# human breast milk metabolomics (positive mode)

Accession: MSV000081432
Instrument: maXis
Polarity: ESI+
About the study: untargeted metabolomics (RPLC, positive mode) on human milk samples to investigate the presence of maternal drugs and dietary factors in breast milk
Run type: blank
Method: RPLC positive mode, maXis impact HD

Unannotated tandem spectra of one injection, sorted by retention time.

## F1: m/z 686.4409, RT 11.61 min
80.948[16.0]
115.077[32.1]
148.983[28.5]
158.963[70.8]
172.094[16.3]
177.013[17.2]
190.975[16.5]
200.120[21.3]
243.939[16.0]
252.896[16.7]
317.182[16.3]
343.011[16.3]
359.207[24.4]
496.841[17.9]
510.826[18.4]
683.442[21.1]
684.474[20.1]
686.438[100.0]

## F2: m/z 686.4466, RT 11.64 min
87.042[23.1]
90.979[28.0]
119.015[21.3]
148.981[27.4]
158.963[39.5]
200.121[40.1]
226.954[40.7]
229.143[21.6]
231.098[23.7]
241.144[21.6]
275.086[22.8]
297.204[20.7]
356.220[21.3]
385.737[24.0]
539.345[23.1]
590.380[20.4]
597.908[24.6]
686.440[100.0]

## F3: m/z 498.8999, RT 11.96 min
90.975[23.2]
123.043[12.1]
134.087[13.0]
158.965[65.8]
159.978[15.0]
161.018[26.1]
162.998[16.1]
172.103[21.1]
184.971[11.5]
213.014[14.2]
226.955[80.0]
227.956[18.2]
273.186[13.8]
293.146[12.7]
298.919[11.5]
315.206[15.7]
325.147[11.7]
365.104[100.0]

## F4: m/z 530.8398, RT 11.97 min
90.981[15.9]
107.965[12.7]
123.085[10.9]
148.987[20.3]
158.963[100.0]
163.003[15.6]
167.960[12.2]
172.099[15.7]
217.008[10.6]
226.951[20.6]
243.061[10.4]
243.943[10.2]
245.002[13.1]
260.132[13.0]
291.227[9.9]
295.161[10.1]
329.209[12.2]
359.204[10.4]

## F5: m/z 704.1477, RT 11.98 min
87.043[10.3]
124.042[8.6]
158.965[26.6]
159.973[9.0]
162.997[24.0]
177.016[8.4]
179.119[8.8]
200.128[13.1]
226.950[100.0]
227.953[13.3]
229.014[8.3]
291.242[9.0]
298.971[13.3]
362.924[21.2]
452.285[8.6]
472.801[8.6]
534.330[8.6]
690.137[17.4]

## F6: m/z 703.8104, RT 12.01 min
87.045[13.5]
117.091[13.5]
148.998[13.1]
155.187[13.9]
158.964[62.9]
162.997[13.1]
216.921[14.6]
226.953[100.0]
258.171[18.9]
291.214[16.5]
294.938[19.5]
298.973[14.8]
326.928[13.5]
331.205[12.9]
362.926[21.7]
366.852[13.3]
489.153[16.1]
533.329[14.4]

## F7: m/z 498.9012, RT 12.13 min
90.977[11.3]
132.987[10.8]
148.983[11.5]
158.965[100.0]
163.004[31.7]
177.016[16.8]
184.974[10.8]
200.137[12.2]
204.050[11.0]
213.017[11.0]
226.954[85.1]
229.074[17.2]
254.098[11.3]
365.105[45.8]
366.116[20.7]
415.334[11.7]
456.183[10.8]
497.332[22.7]

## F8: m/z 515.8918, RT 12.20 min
90.978[42.0]
107.964[89.7]
131.011[36.2]
148.983[36.8]
158.968[63.2]
177.012[55.2]
197.136[37.9]
213.023[37.4]
226.951[100.0]
241.057[36.2]
255.062[39.7]
268.150[46.0]
291.043[37.9]
301.137[38.5]
313.074[36.8]
373.179[36.2]
395.195[38.5]
513.403[37.9]

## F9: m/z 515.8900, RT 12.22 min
90.978[67.5]
107.971[91.9]
158.964[100.0]
181.083[44.4]
184.986[48.8]
207.192[43.7]
216.031[42.5]
226.956[63.1]
245.086[43.1]
281.002[40.0]
283.263[43.7]
284.154[38.8]
291.298[40.6]
313.173[41.9]
316.160[44.4]
459.407[40.0]
478.485[41.3]
513.415[55.0]

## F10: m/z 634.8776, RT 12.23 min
90.975[22.8]
134.998[14.9]
147.015[12.6]
158.965[42.8]
161.018[22.8]
184.890[14.1]
190.967[14.9]
226.952[100.0]
230.986[19.8]
294.945[12.6]
298.975[18.9]
300.193[13.6]
315.192[15.1]
342.915[14.7]
404.308[12.8]
415.808[13.2]
428.070[12.8]
631.349[13.6]

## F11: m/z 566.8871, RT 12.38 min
154.102[8.7]
158.964[39.6]
158.996[8.8]
159.963[9.1]
162.998[8.8]
185.149[8.5]
186.118[8.5]
226.952[100.0]
229.011[8.9]
239.984[8.8]
284.291[8.8]
299.191[9.6]
310.317[12.6]
338.958[8.7]
343.025[8.4]
438.205[9.8]
563.363[8.7]
565.336[12.1]

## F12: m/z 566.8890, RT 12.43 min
90.976[19.8]
148.983[9.0]
158.965[85.3]
160.970[9.8]
161.022[9.6]
162.996[10.9]
226.952[100.0]
227.951[8.7]
229.089[9.9]
266.979[9.9]
283.250[11.2]
284.296[14.3]
310.314[10.6]
312.334[10.8]
312.987[8.9]
365.038[9.6]
365.118[10.3]
493.299[9.6]

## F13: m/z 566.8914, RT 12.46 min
90.977[16.2]
103.982[14.0]
135.004[15.2]
148.956[13.0]
158.965[100.0]
159.982[12.8]
162.996[23.5]
175.030[15.2]
177.016[14.6]
206.943[12.8]
226.953[98.2]
243.962[15.4]
275.123[18.2]
284.297[20.3]
311.292[20.5]
329.211[13.0]
343.222[12.8]
362.928[19.1]

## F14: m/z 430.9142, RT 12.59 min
90.867[18.1]
90.977[53.1]
158.966[100.0]
159.970[13.1]
161.016[13.3]
162.996[27.2]
163.116[15.7]
177.010[16.7]
206.990[21.1]
226.952[39.4]
227.023[19.3]
229.038[13.7]
241.008[13.1]
365.108[57.3]
366.109[15.3]
387.335[22.1]
429.283[23.5]
429.314[26.1]

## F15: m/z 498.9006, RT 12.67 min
90.979[29.0]
107.970[12.5]
120.145[12.5]
158.965[100.0]
161.018[10.4]
162.998[21.9]
172.098[10.8]
174.098[12.8]
208.105[11.8]
213.009[16.0]
226.953[66.5]
236.982[11.1]
295.013[10.6]
346.206[12.3]
365.104[27.2]
365.213[12.7]
431.177[11.8]
450.242[11.6]

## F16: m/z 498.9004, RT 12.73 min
90.978[49.2]
95.087[11.8]
145.023[13.1]
158.964[100.0]
161.021[20.4]
162.999[22.8]
172.098[12.0]
213.010[20.4]
226.951[88.6]
233.928[11.8]
243.942[15.3]
256.067[11.2]
268.106[20.1]
298.112[13.1]
341.209[11.2]
365.105[39.4]
416.984[14.7]
497.339[15.6]

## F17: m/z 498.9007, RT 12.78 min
87.044[17.8]
90.978[56.3]
107.972[13.8]
155.031[14.3]
158.963[70.6]
163.002[16.1]
165.054[19.0]
186.118[15.1]
198.977[22.2]
205.077[15.3]
226.951[100.0]
227.955[16.8]
244.971[15.8]
257.264[14.1]
268.121[14.1]
273.098[16.8]
308.149[14.8]
365.102[19.0]

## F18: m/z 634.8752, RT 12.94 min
87.045[13.3]
107.972[11.2]
128.960[14.0]
158.965[45.4]
161.019[23.9]
175.001[11.9]
175.888[11.4]
205.050[13.3]
226.953[100.0]
229.001[12.1]
230.992[11.6]
243.937[12.8]
256.958[10.7]
273.029[12.5]
284.070[11.9]
295.011[12.6]
365.106[14.6]
632.456[12.6]

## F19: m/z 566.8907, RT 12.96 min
90.975[16.3]
107.967[17.6]
119.086[10.1]
148.985[19.6]
158.965[73.1]
163.000[24.2]
170.972[10.6]
175.970[10.4]
177.017[15.0]
184.890[10.8]
226.951[100.0]
227.957[16.0]
231.031[11.9]
267.044[26.7]
282.283[11.2]
301.099[10.1]
344.234[10.8]
565.371[17.6]

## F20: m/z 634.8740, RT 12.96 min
90.978[20.7]
145.997[11.3]
158.965[33.2]
163.001[11.3]
189.010[9.5]
226.953[100.0]
228.953[11.3]
229.002[10.8]
235.022[9.7]
241.082[11.4]
337.109[9.9]
343.217[10.8]
362.880[9.7]
503.300[10.3]
594.395[9.7]
631.435[11.0]
632.277[9.9]
632.406[10.2]

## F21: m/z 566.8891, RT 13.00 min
90.976[23.3]
91.983[10.2]
135.882[9.2]
158.964[50.8]
160.963[8.4]
161.018[8.1]
167.014[8.1]
177.015[12.8]
202.987[9.0]
205.014[8.8]
221.006[8.6]
226.952[100.0]
227.964[8.7]
229.007[8.6]
313.346[10.1]
329.240[8.8]
341.162[8.7]
403.019[10.9]

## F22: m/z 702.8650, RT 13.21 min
90.978[16.1]
107.966[12.9]
158.964[19.7]
162.995[18.3]
184.894[11.3]
226.951[100.0]
229.083[13.5]
230.989[13.1]
241.221[11.5]
243.942[11.3]
259.127[13.5]
289.151[13.1]
294.938[19.9]
298.979[22.9]
311.024[12.9]
359.028[11.9]
417.092[14.7]
564.463[11.5]

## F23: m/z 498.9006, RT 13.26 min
90.976[51.9]
121.069[11.2]
126.975[11.9]
132.989[12.7]
148.984[11.5]
158.965[100.0]
161.020[26.9]
163.011[24.8]
172.106[13.3]
186.113[11.2]
187.124[12.0]
206.987[11.9]
213.007[20.6]
224.093[11.3]
226.951[41.5]
365.106[21.3]
496.332[11.5]
497.347[18.5]

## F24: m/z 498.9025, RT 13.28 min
90.977[67.3]
91.981[16.0]
107.964[14.2]
107.978[11.1]
119.017[12.2]
148.979[22.0]
158.965[100.0]
163.022[11.6]
194.904[11.1]
213.011[14.2]
226.952[86.7]
227.955[11.1]
250.974[12.2]
252.893[11.5]
283.187[11.1]
330.210[11.5]
347.228[11.5]
365.105[41.3]

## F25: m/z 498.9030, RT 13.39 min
89.059[16.1]
90.877[13.3]
90.977[24.6]
148.994[15.5]
158.965[100.0]
161.022[25.4]
162.998[32.7]
172.094[17.5]
194.078[13.5]
226.952[68.5]
253.111[16.5]
273.151[14.1]
289.111[14.7]
332.095[12.9]
455.263[13.7]
457.276[22.0]
496.585[13.1]
496.815[13.5]

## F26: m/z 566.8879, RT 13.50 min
80.949[9.4]
90.978[19.2]
91.981[8.4]
158.965[59.5]
160.011[8.5]
161.019[10.1]
162.995[22.7]
172.979[8.5]
226.952[100.0]
243.139[10.4]
243.942[8.4]
267.043[9.2]
299.190[11.2]
310.316[16.7]
343.230[10.7]
377.242[9.4]
499.237[9.2]
564.377[13.2]

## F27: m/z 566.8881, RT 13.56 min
90.976[20.2]
92.982[7.9]
133.083[8.1]
158.966[34.5]
162.996[14.5]
176.145[9.8]
189.007[8.1]
191.021[8.9]
226.951[100.0]
231.025[8.5]
276.933[8.5]
298.972[8.1]
317.114[9.0]
323.050[10.2]
343.220[9.6]
365.100[10.3]
485.142[8.1]
565.338[13.4]

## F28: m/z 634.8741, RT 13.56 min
90.976[10.0]
148.977[12.1]
158.962[46.3]
163.003[17.5]
165.089[10.0]
177.019[9.1]
205.130[9.4]
213.008[10.8]
226.951[100.0]
230.990[10.3]
259.049[9.0]
259.100[9.1]
261.998[9.3]
292.966[9.1]
294.940[18.2]
345.203[10.6]
482.234[10.9]
632.444[11.2]

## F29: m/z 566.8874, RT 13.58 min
90.979[18.6]
107.966[10.0]
158.921[9.8]
158.965[64.1]
161.019[14.8]
172.102[11.5]
209.078[9.5]
219.863[11.4]
226.951[100.0]
230.989[14.5]
251.172[10.0]
263.987[9.7]
267.042[19.2]
303.099[10.3]
365.104[15.3]
394.290[10.8]
428.336[9.5]
565.303[9.8]

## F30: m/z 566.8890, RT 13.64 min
90.977[21.3]
106.967[13.2]
111.122[11.6]
158.964[58.1]
159.160[11.5]
163.000[12.7]
163.068[11.5]
177.012[18.5]
198.988[10.5]
205.043[11.1]
226.953[100.0]
230.986[13.7]
267.048[28.2]
281.004[11.3]
294.940[12.7]
343.222[11.6]
365.108[10.5]
554.332[11.0]

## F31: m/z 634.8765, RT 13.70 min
90.974[20.7]
109.996[15.8]
141.108[14.5]
158.965[40.6]
159.140[12.8]
161.021[12.6]
162.998[18.8]
213.012[19.4]
217.082[12.6]
226.951[100.0]
267.052[14.7]
315.200[14.7]
343.234[13.5]
344.232[14.7]
473.243[16.7]
500.304[13.9]
589.444[14.5]
632.401[17.7]

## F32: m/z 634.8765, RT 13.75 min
87.044[16.0]
90.979[12.4]
107.968[12.4]
118.972[11.5]
158.965[61.6]
162.999[16.7]
175.075[11.8]
194.081[15.8]
216.971[14.6]
226.952[100.0]
228.999[13.6]
243.942[12.2]
296.102[11.5]
296.985[12.5]
325.033[11.8]
335.032[15.6]
361.012[11.5]
365.100[23.6]

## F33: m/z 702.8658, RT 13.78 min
90.981[11.1]
158.965[28.0]
172.094[9.7]
184.981[9.7]
226.952[100.0]
230.980[11.5]
243.945[19.5]
255.062[10.1]
259.028[9.4]
263.049[9.3]
294.939[13.1]
360.961[9.1]
362.924[18.4]
430.912[9.7]
431.222[9.1]
465.349[9.3]
699.456[9.7]
699.968[18.0]

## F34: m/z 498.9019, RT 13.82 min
56.913[9.7]
90.977[33.3]
135.001[8.3]
158.964[100.0]
163.000[8.1]
172.101[22.9]
173.102[8.7]
206.986[10.0]
226.953[48.9]
227.975[9.3]
229.005[9.2]
237.049[8.4]
267.972[8.4]
285.096[8.1]
297.129[10.1]
365.104[54.4]
457.152[8.4]
496.336[8.7]

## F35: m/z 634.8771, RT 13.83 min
90.983[13.6]
148.982[11.0]
158.967[28.4]
161.016[13.8]
163.004[18.3]
175.954[11.2]
177.018[13.5]
226.952[100.0]
267.052[32.6]
289.026[12.2]
298.976[11.3]
335.034[17.0]
365.107[43.1]
379.047[12.8]
403.033[12.8]
413.214[10.8]
501.184[11.7]
632.415[12.8]

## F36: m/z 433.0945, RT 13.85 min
90.977[7.3]
158.965[11.5]
162.997[6.7]
177.014[10.7]
226.951[11.7]
231.095[4.7]
267.046[4.4]
365.105[100.0]
366.108[22.8]

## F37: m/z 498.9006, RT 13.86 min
81.985[4.2]
90.976[9.5]
101.070[5.1]
158.964[27.1]
161.024[4.6]
163.088[4.6]
174.998[4.2]
177.013[9.6]
184.889[5.8]
226.956[20.7]
264.020[4.4]
267.050[5.1]
305.084[6.3]
323.179[4.1]
365.106[100.0]
366.109[7.6]
367.106[6.1]
497.229[4.6]

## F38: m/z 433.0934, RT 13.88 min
90.977[10.0]
135.003[4.5]
158.964[21.2]
162.999[5.0]
177.014[4.2]
226.951[10.2]
231.098[4.5]
267.044[6.3]
365.105[100.0]
366.108[17.3]
430.321[4.2]

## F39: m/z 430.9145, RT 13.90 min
90.977[20.4]
120.988[4.2]
139.096[4.2]
158.964[33.7]
159.967[4.9]
171.009[4.2]
177.013[4.7]
203.055[9.1]
213.010[6.8]
226.953[14.3]
226.986[4.4]
228.039[4.4]
252.890[4.5]
328.724[4.2]
365.106[100.0]
366.110[16.3]
429.284[13.9]
429.316[15.2]

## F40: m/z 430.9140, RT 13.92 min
90.977[29.4]
101.061[7.6]
158.965[28.9]
161.013[6.5]
162.998[8.9]
172.095[6.8]
226.952[48.1]
242.052[6.6]
267.050[8.8]
280.726[7.9]
296.097[6.4]
343.224[9.2]
364.994[7.2]
365.106[100.0]
365.220[6.8]
366.108[15.6]
429.249[10.3]
429.302[11.4]

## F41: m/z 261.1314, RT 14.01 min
90.977[21.0]
107.967[18.0]
123.042[13.7]
129.075[10.3]
143.005[13.1]
146.074[16.2]
147.082[29.2]
152.061[10.9]
152.105[10.4]
161.098[40.1]
164.106[16.4]
174.095[11.9]
178.120[18.5]
184.123[15.9]
189.089[29.5]
205.120[12.9]
245.155[12.6]
261.131[100.0]
